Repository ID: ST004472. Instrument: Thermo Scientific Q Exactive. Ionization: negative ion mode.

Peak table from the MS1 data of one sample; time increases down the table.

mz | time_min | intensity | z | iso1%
95.033 | 12.16 | 1.3e5 | - | -
161.045 | 12.16 | 1.3e5 | - | -
87.027 | 12.17 | 3.6e5 | - | -
73.020 | 12.17 | 4.9e5 | - | -
119.035 | 12.17 | 2.1e5 | - | -
74.999 | 12.18 | 5.9e5 | - | -
118.082 | 12.18 | 1.5e5 | - | -
158.082 | 12.18 | 1.1e5 | - | -
245.216 | 12.19 | 2.3e5 | - | -
134.047 | 12.19 | 3.9e5 | - | -
143.023 | 12.19 | 2.6e5 | - | -
89.024 | 12.20 | 8.6e5 | - | -
373.164 | 12.20 | 1.7e5 | - | -
179.056 | 12.20 | 8.5e5 | 1 | 13
105.989 | 12.20 | 5.3e5 | - | -
73.029 | 12.21 | 5.2e5 | - | -
242.052 | 12.21 | 1.7e5 | - | -
105.072 | 12.21 | 1.3e5 | - | -
152.046 | 12.21 | 1.1e5 | - | -
73.020 | 12.21 | 5.3e5 | - | -
76.039 | 12.21 | 2.7e5 | - | -
103.022 | 12.21 | 2.2e5 | - | -
166.062 | 12.22 | 9.4e5 | - | -
117.038 | 12.22 | 8.8e5 | - | -
74.999 | 12.22 | 6.0e5 | - | -
135.030 | 12.22 | 3.5e5 | - | -
223.154 | 12.22 | 1.8e5 | - | -
110.045 | 12.22 | 1.2e5 | - | -
100.030 | 12.22 | 8.5e5 | - | -
223.056 | 12.22 | 7.6e5 | - | -
148.052 | 12.22 | 5.7e5 | - | -
231.081 | 12.22 | 5.0e5 | - | -
115.040 | 12.22 | 5.0e5 | - | -
94.039 | 12.22 | 1.8e5 | - | -
309.132 | 12.22 | 1.1e5 | - | -
370.156 | 12.23 | 9.0e5 | - | -
89.024 | 12.23 | 8.4e5 | - | -
105.989 | 12.23 | 5.4e5 | - | -
290.088 | 12.23 | 1.8e5 | - | -
431.180 | 12.23 | 1.7e5 | - | -
117.033 | 12.23 | 1.6e5 | - | -
131.044 | 12.23 | 6.5e5 | - | -
247.101 | 12.23 | 6.2e5 | - | -
74.999 | 12.23 | 6.2e5 | - | -
243.090 | 12.23 | 1.6e5 | - | -
73.029 | 12.24 | 4.4e5 | - | -
169.070 | 12.24 | 1.5e5 | - | -
245.223 | 12.24 | 2.2e5 | - | -
239.077 | 12.25 | 3.2e5 | 1 | 18
135.045 | 12.25 | 2.4e5 | - | -
153.059 | 12.25 | 1.6e5 | - | -
104.062 | 12.25 | 1.4e5 | - | -
148.052 | 12.26 | 5.3e5 | - | -
94.980 | 12.26 | 6.6e5 | - | -
92.062 | 12.26 | 3.6e5 | - | -
122.045 | 12.27 | 5.9e5 | - | -
183.069 | 12.28 | 7.7e5 | - | -
87.027 | 12.28 | 4.0e5 | - | -
314.119 | 12.28 | 1.9e5 | - | -
309.039 | 12.28 | 1.3e5 | - | -
148.044 | 12.28 | 1.3e5 | - | -
165.040 | 12.28 | 4.0e5 | - | -
182.066 | 12.28 | 3.3e5 | - | -
74.999 | 12.29 | 6.0e5 | - | -
119.035 | 12.29 | 2.3e5 | - | -
565.228 | 12.29 | 2.1e5 | - | -
120.057 | 12.29 | 1.8e5 | - | -
135.030 | 12.30 | 4.0e5 | - | -
220.951 | 12.30 | 2.5e5 | - | -
135.048 | 12.30 | 2.2e5 | - | -
248.198 | 12.30 | 1.6e5 | - | -
244.979 | 12.30 | 1.3e5 | - | -
102.046 | 12.30 | 1.7e5 | - | -
125.052 | 12.30 | 1.1e5 | - | -
250.076 | 12.31 | 3.7e5 | - | -
105.989 | 12.31 | 5.9e5 | - | -
183.060 | 12.31 | 2.3e5 | - | -
247.945 | 12.31 | 1.7e5 | - | -
77.015 | 12.31 | 1.7e5 | - | -
219.037 | 12.31 | 1.4e5 | - | -
74.999 | 12.32 | 6.1e5 | - | -
87.027 | 12.32 | 3.0e5 | - | -
267.079 | 12.32 | 2.7e5 | - | -
74.044 | 12.32 | 2.0e5 | - | -
247.948 | 12.32 | 1.5e5 | - | -
243.081 | 12.32 | 1.4e5 | - | -
105.004 | 12.32 | 1.3e5 | - | -
89.024 | 12.32 | 8.3e5 | - | -
244.972 | 12.32 | 3.0e5 | - | -
74.004 | 12.33 | 2.0e5 | - | -
167.997 | 12.33 | 1.1e5 | - | -
104.034 | 12.33 | 5.7e5 | - | -
327.088 | 12.33 | 1.2e5 | - | -
114.056 | 12.34 | 4.1e5 | - | -
76.039 | 12.34 | 2.8e5 | - | -
185.155 | 12.34 | 8.2e5 | - | -
221.155 | 12.34 | 4.1e5 | - | -
102.056 | 12.34 | 3.2e5 | - | -
265.083 | 12.35 | 4.6e5 | - | -
134.047 | 12.35 | 3.9e5 | - | -
92.062 | 12.36 | 3.1e5 | - | -
92.006 | 12.36 | 3.3e5 | - | -
227.087 | 12.36 | 2.9e5 | - | -
245.217 | 12.36 | 2.6e5 | - | -
74.003 | 12.36 | 1.8e5 | - | -
117.999 | 12.36 | 1.3e5 | - | -
105.003 | 12.36 | 1.3e5 | - | -
414.164 | 12.37 | 2.0e5 | - | -
228.081 | 12.38 | 4.8e5 | - | -
134.047 | 12.38 | 3.5e5 | - | -
102.056 | 12.39 | 3.6e5 | - | -
118.083 | 12.39 | 1.1e5 | - | -
248.198 | 12.39 | 1.3e5 | - | -
83.025 | 12.40 | 4.5e5 | - | -
76.039 | 12.40 | 2.3e5 | - | -
376.066 | 12.41 | 3.9e5 | 1 | 14
134.047 | 12.41 | 3.4e5 | - | -
98.007 | 12.41 | 2.9e5 | - | -
222.945 | 12.41 | 1.3e5 | - | -
105.003 | 12.41 | 1.1e5 | - | -
221.155 | 12.42 | 2.7e5 | - | -
184.998 | 12.42 | 2.1e5 | - | -
134.047 | 12.43 | 3.6e5 | - | -
135.030 | 12.43 | 2.6e5 | - | -
114.056 | 12.44 | 4.7e5 | - | -
244.977 | 12.44 | 1.4e5 | - | -
92.005 | 12.44 | 2.0e5 | - | -
74.003 | 12.45 | 1.1e5 | - | -
185.155 | 12.45 | 4.4e5 | - | -
184.993 | 12.46 | 4.6e5 | - | -
200.020 | 12.47 | 7.1e5 | - | -
135.030 | 12.47 | 2.0e5 | - | -
112.040 | 12.48 | 1.8e5 | - | -
98.007 | 12.49 | 2.9e5 | - | -
156.030 | 12.49 | 1.7e5 | - | -
221.155 | 12.49 | 2.2e5 | - | -
362.103 | 12.51 | 2.3e5 | 1 | 17
222.941 | 12.51 | 1.1e5 | - | -
101.061 | 12.52 | 3.8e5 | - | -
224.023 | 12.53 | 6.9e5 | - | -
125.018 | 12.53 | 6.3e5 | 1 | 5
185.155 | 12.56 | 2.2e5 | - | -
119.947 | 12.56 | 2.8e5 | - | -
336.060 | 12.56 | 1.8e5 | - | -
184.994 | 12.57 | 1.9e5 | - | -
220.946 | 12.57 | 1.3e5 | - | -
185.158 | 12.58 | 1.3e5 | - | -
152.986 | 12.60 | 2.0e5 | - | -
115.076 | 12.63 | 3.3e5 | - | -
261.067 | 12.64 | 1.5e5 | - | -
102.056 | 12.64 | 5.9e5 | 1 | 5
127.076 | 12.68 | 4.9e5 | 1 | 10
259.130 | 12.71 | 4.8e5 | - | -
229.992 | 12.71 | 3.6e5 | - | -
101.061 | 12.71 | 3.8e5 | - | -
145.071 | 12.72 | 2.3e5 | - | -
253.086 | 12.73 | 3.5e5 | 1 | 11
166.996 | 12.74 | 1.9e5 | - | -
332.992 | 12.74 | 1.6e5 | 1 | 14
303.002 | 12.74 | 1.5e5 | - | -
370.108 | 12.75 | 1.1e5 | - | -
245.163 | 12.75 | 1.1e5 | - | -
304.061 | 12.75 | 4.2e5 | - | -
513.075 | 12.75 | 1.6e5 | 1 | 17
413.046 | 12.75 | 1.4e5 | 1 | 15
330.021 | 12.78 | 2.8e5 | 1 | 9
491.093 | 12.78 | 2.4e5 | - | -
327.046 | 12.78 | 2.0e5 | - | -
94.980 | 12.78 | 9.6e5 | - | -
87.045 | 12.78 | 2.6e5 | - | -
144.959 | 12.78 | 2.4e5 | - | -
166.014 | 12.79 | 2.9e5 | - | -
145.068 | 12.79 | 1.7e5 | - | -
76.970 | 12.80 | 1.2e5 | - | -
78.035 | 12.80 | 1.1e5 | - | -
94.030 | 12.82 | 7.3e5 | 1 | 6
144.957 | 12.82 | 2.1e5 | - | -
265.083 | 12.83 | 4.5e5 | 1 | 14
269.002 | 12.83 | 4.0e5 | 1 | 9
320.073 | 12.85 | 1.5e5 | - | -
159.030 | 12.88 | 7.7e5 | 1 | 7
290.088 | 12.89 | 2.1e5 | 1 | 13
235.953 | 12.90 | 5.3e5 | - | -
208.934 | 12.90 | 1.5e5 | - | -
254.015 | 12.91 | 1.6e5 | - | -
356.171 | 12.91 | 1.2e5 | - | -
376.066 | 12.95 | 4.7e5 | - | -
161.045 | 12.97 | 4.7e5 | 1 | 7
309.040 | 12.98 | 3.3e5 | 1 | 10
124.010 | 12.99 | 1.3e5 | - | -
156.023 | 12.99 | 1.2e5 | - | -
243.092 | 12.99 | 1.2e5 | - | -
362.103 | 13.00 | 2.1e5 | 1 | 13
172.958 | 13.00 | 1.1e5 | - | -
115.043 | 13.01 | 1.7e5 | - | -
131.046 | 13.04 | 2.5e5 | - | -
212.068 | 13.04 | 2.1e5 | - | -
250.981 | 13.04 | 1.4e5 | - | -
192.990 | 13.07 | 1.2e5 | - | -
224.023 | 13.10 | 5.3e5 | 1 | 6
278.000 | 13.10 | 5.2e5 | - | -
320.047 | 13.10 | 2.5e5 | - | -
190.015 | 13.10 | 1.3e5 | - | -
253.086 | 13.12 | 4.9e5 | 1 | 8
152.986 | 13.12 | 3.1e5 | - | -
96.970 | 13.12 | 1.7e5 | - | -
254.981 | 13.12 | 1.5e5 | - | -
99.006 | 13.15 | 2.4e5 | - | -
144.959 | 13.18 | 5.1e5 | - | -
229.992 | 13.18 | 5.1e5 | - | -
332.992 | 13.18 | 3.0e5 | - | -
145.071 | 13.18 | 3.0e5 | - | -
166.996 | 13.18 | 2.1e5 | - | -
227.937 | 13.18 | 1.9e5 | - | -
148.991 | 13.18 | 1.1e5 | - | -
175.047 | 13.18 | 1.1e5 | - | -
142.020 | 13.21 | 3.8e5 | - | -
269.003 | 13.21 | 3.7e5 | - | -
78.035 | 13.21 | 1.8e5 | - | -
253.066 | 13.21 | 1.7e5 | - | -
151.018 | 13.21 | 1.4e5 | - | -
207.081 | 13.21 | 1.3e5 | - | -
101.056 | 13.21 | 1.3e5 | - | -
134.894 | 13.23 | 8.1e5 | - | -
277.050 | 13.23 | 4.0e5 | 1 | 11
136.891 | 13.23 | 2.6e5 | - | -
159.066 | 13.23 | 1.6e5 | - | -
324.051 | 13.23 | 1.5e5 | - | -
141.070 | 13.23 | 1.2e5 | - | -
83.025 | 13.26 | 7.6e5 | 1 | 4
153.981 | 13.26 | 1.8e5 | - | -
245.114 | 13.28 | 2.7e5 | 1 | 15
165.040 | 13.28 | 2.4e5 | - | -
249.052 | 13.28 | 2.3e5 | - | -
140.963 | 13.28 | 1.1e5 | - | -
280.028 | 13.30 | 2.0e5 | - | -
398.123 | 13.30 | 1.7e5 | - | -
234.062 | 13.30 | 1.6e5 | - | -
260.062 | 13.30 | 1.2e5 | - | -
301.129 | 13.30 | 1.2e5 | 1 | 31
100.004 | 13.30 | 1.2e5 | - | -
99.045 | 13.30 | 1.2e5 | - | -
200.054 | 13.31 | 7.8e5 | 1 | 6
203.028 | 13.31 | 6.8e5 | - | -
119.976 | 13.31 | 5.7e5 | - | -
304.134 | 13.31 | 2.2e5 | - | -
119.048 | 13.31 | 1.6e5 | - | -
374.094 | 13.31 | 1.6e5 | - | -
122.976 | 13.31 | 1.6e5 | - | -
237.109 | 13.31 | 1.2e5 | - | -
259.091 | 13.33 | 7.7e5 | 1 | 8
86.025 | 13.33 | 2.2e5 | - | -
176.009 | 13.33 | 1.8e5 | - | -
292.016 | 13.33 | 1.6e5 | - | -
231.087 | 13.33 | 1.4e5 | - | -
162.049 | 13.33 | 1.1e5 | - | -
123.902 | 13.35 | 5.0e5 | - | -
118.010 | 13.37 | 6.5e5 | - | -
302.045 | 13.37 | 4.2e5 | - | -
203.023 | 13.37 | 2.8e5 | - | -
114.936 | 13.37 | 2.1e5 | - | -
316.140 | 13.37 | 2.0e5 | - | -
125.900 | 13.37 | 1.5e5 | - | -
243.062 | 13.37 | 1.1e5 | - | -
132.868 | 13.39 | 8.5e5 | - | -
134.865 | 13.39 | 6.1e5 | - | -
145.050 | 13.39 | 3.8e5 | - | -
273.052 | 13.39 | 3.5e5 | - | -
217.003 | 13.39 | 2.7e5 | - | -
148.991 | 13.39 | 2.7e5 | - | -
136.863 | 13.39 | 2.7e5 | - | -
224.803 | 13.39 | 2.4e5 | - | -
135.030 | 13.39 | 1.9e5 | - | -
207.081 | 13.39 | 1.8e5 | - | -
115.040 | 13.42 | 7.7e5 | - | -
231.098 | 13.42 | 6.3e5 | 1 | 10
202.072 | 13.42 | 4.9e5 | - | -
116.928 | 13.42 | 2.0e5 | - | -
226.801 | 13.42 | 1.6e5 | - | -
201.071 | 13.42 | 1.2e5 | - | -
166.034 | 13.42 | 1.1e5 | - | -
308.099 | 13.44 | 2.1e5 | 1 | 21
207.073 | 13.44 | 1.6e5 | - | -
171.066 | 13.44 | 1.5e5 | - | -
331.072 | 13.44 | 1.5e5 | - | -
204.051 | 13.44 | 1.2e5 | - | -
220.119 | 13.44 | 1.1e5 | - | -
244.113 | 13.46 | 7.8e5 | - | -
118.093 | 13.46 | 3.0e5 | - | -
225.017 | 13.46 | 2.8e5 | - | -
285.038 | 13.46 | 1.6e5 | - | -
170.046 | 13.47 | 6.1e5 | - | -
92.975 | 13.47 | 4.4e5 | - | -
286.102 | 13.47 | 1.7e5 | - | -
230.039 | 13.47 | 1.6e5 | - | -
100.077 | 13.47 | 1.5e5 | - | -
136.991 | 13.47 | 1.2e5 | - | -
251.052 | 13.47 | 1.1e5 | - | -
118.092 | 13.49 | 4.0e5 | - | -
259.057 | 13.49 | 2.4e5 | - | -
275.113 | 13.49 | 1.4e5 | - | -
189.088 | 13.49 | 1.4e5 | - | -
173.045 | 13.49 | 1.1e5 | - | -
256.082 | 13.51 | 9.3e5 | 1 | 13
99.009 | 13.51 | 3.8e5 | - | -
250.992 | 13.51 | 3.6e5 | - | -
138.970 | 13.51 | 2.0e5 | - | -
208.057 | 13.51 | 1.8e5 | - | -
168.103 | 13.51 | 1.4e5 | - | -
167.043 | 13.51 | 1.3e5 | - | -
302.124 | 13.51 | 1.3e5 | - | -
193.065 | 13.51 | 1.3e5 | - | -
191.056 | 13.51 | 1.1e5 | - | -
784.149 | 13.53 | 8.0e5 | 1 | 33
288.109 | 13.53 | 6.8e5 | - | -
145.005 | 13.53 | 5.6e5 | 1 | 15
367.056 | 13.53 | 5.4e5 | - | -
313.113 | 13.53 | 3.9e5 | - | -
336.050 | 13.53 | 3.8e5 | - | -
174.040 | 13.53 | 3.4e5 | - | -
130.998 | 13.53 | 3.4e5 | - | -
74.004 | 13.53 | 3.4e5 | - | -
145.116 | 13.53 | 3.2e5 | - | -
103.040 | 13.53 | 2.5e5 | - | -
191.019 | 13.53 | 2.5e5 | - | -
290.124 | 13.53 | 1.8e5 | - | -
285.084 | 13.53 | 1.3e5 | - | -
156.027 | 13.53 | 1.3e5 | - | -
251.003 | 13.53 | 1.1e5 | - | -
114.019 | 13.53 | 1.1e5 | - | -
347.103 | 13.55 | 6.0e5 | 1 | 14
555.978 | 13.55 | 4.7e5 | 1 | 26
231.062 | 13.55 | 3.5e5 | - | -
471.082 | 13.55 | 2.6e5 | - | -
457.070 | 13.55 | 2.0e5 | - | -
324.050 | 13.55 | 1.9e5 | - | -
111.020 | 13.55 | 1.9e5 | - | -
85.029 | 13.55 | 1.5e5 | - | -
260.070 | 13.55 | 1.2e5 | - | -
332.135 | 13.55 | 1.1e5 | - | -
227.065 | 13.58 | 4.7e5 | - | -
101.072 | 13.58 | 3.8e5 | - | -
177.040 | 13.58 | 3.0e5 | - | -
291.131 | 13.58 | 2.2e5 | - | -
314.097 | 13.58 | 2.1e5 | - | -
260.058 | 13.58 | 1.7e5 | - | -
261.073 | 13.58 | 1.6e5 | - | -
286.050 | 13.58 | 1.5e5 | - | -
376.136 | 13.58 | 1.3e5 | - | -
167.011 | 13.58 | 1.1e5 | - | -
72.009 | 13.60 | 7.3e5 | - | -
236.988 | 13.60 | 6.3e5 | - | -
249.055 | 13.60 | 3.8e5 | - | -
74.004 | 13.60 | 3.3e5 | - | -
74.045 | 13.60 | 2.8e5 | - | -
125.035 | 13.60 | 2.8e5 | - | -
438.082 | 13.60 | 2.5e5 | - | -
118.011 | 13.60 | 2.4e5 | - | -
258.073 | 13.60 | 2.2e5 | - | -
166.084 | 13.60 | 2.1e5 | - | -
229.012 | 13.60 | 1.9e5 | - | -
459.086 | 13.60 | 1.9e5 | - | -
94.972 | 13.60 | 1.5e5 | - | -
235.991 | 13.60 | 1.5e5 | - | -
109.041 | 13.60 | 1.5e5 | - | -
107.025 | 13.60 | 1.4e5 | - | -
205.071 | 13.60 | 1.3e5 | - | -
267.065 | 13.60 | 1.1e5 | - | -
115.040 | 13.63 | 4.9e5 | - | -
808.117 | 13.63 | 4.6e5 | 1 | 29
394.135 | 13.63 | 4.0e5 | - | -
279.034 | 13.63 | 3.4e5 | - | -
635.143 | 13.63 | 2.8e5 | - | -
595.203 | 13.63 | 2.4e5 | - | -
611.144 | 13.63 | 2.3e5 | - | -
337.058 | 13.63 | 2.3e5 | - | -
131.046 | 13.63 | 1.7e5 | - | -
84.045 | 13.63 | 1.3e5 | - | -
246.042 | 13.66 | 6.7e5 | - | -
262.093 | 13.66 | 3.6e5 | - | -
382.100 | 13.66 | 2.6e5 | - | -
383.114 | 13.66 | 2.3e5 | - | -
402.164 | 13.66 | 1.9e5 | - | -
210.088 | 13.66 | 1.8e5 | - | -
245.046 | 13.66 | 1.7e5 | - | -
920.241 | 13.66 | 1.7e5 | - | -
455.097 | 13.66 | 1.4e5 | - | -
274.025 | 13.66 | 1.2e5 | - | -
308.992 | 13.68 | 9.6e5 | - | -
146.100 | 13.68 | 8.2e5 | 1 | 8
386.033 | 13.68 | 7.5e5 | - | -
72.993 | 13.68 | 7.2e5 | - | -
147.043 | 13.68 | 6.6e5 | - | -
288.066 | 13.68 | 6.1e5 | - | -
275.022 | 13.68 | 5.1e5 | - | -
104.001 | 13.68 | 3.7e5 | - | -
254.078 | 13.68 | 3.6e5 | - | -
102.023 | 13.68 | 2.9e5 | - | -
228.049 | 13.68 | 2.6e5 | - | -
306.909 | 13.68 | 2.6e5 | - | -
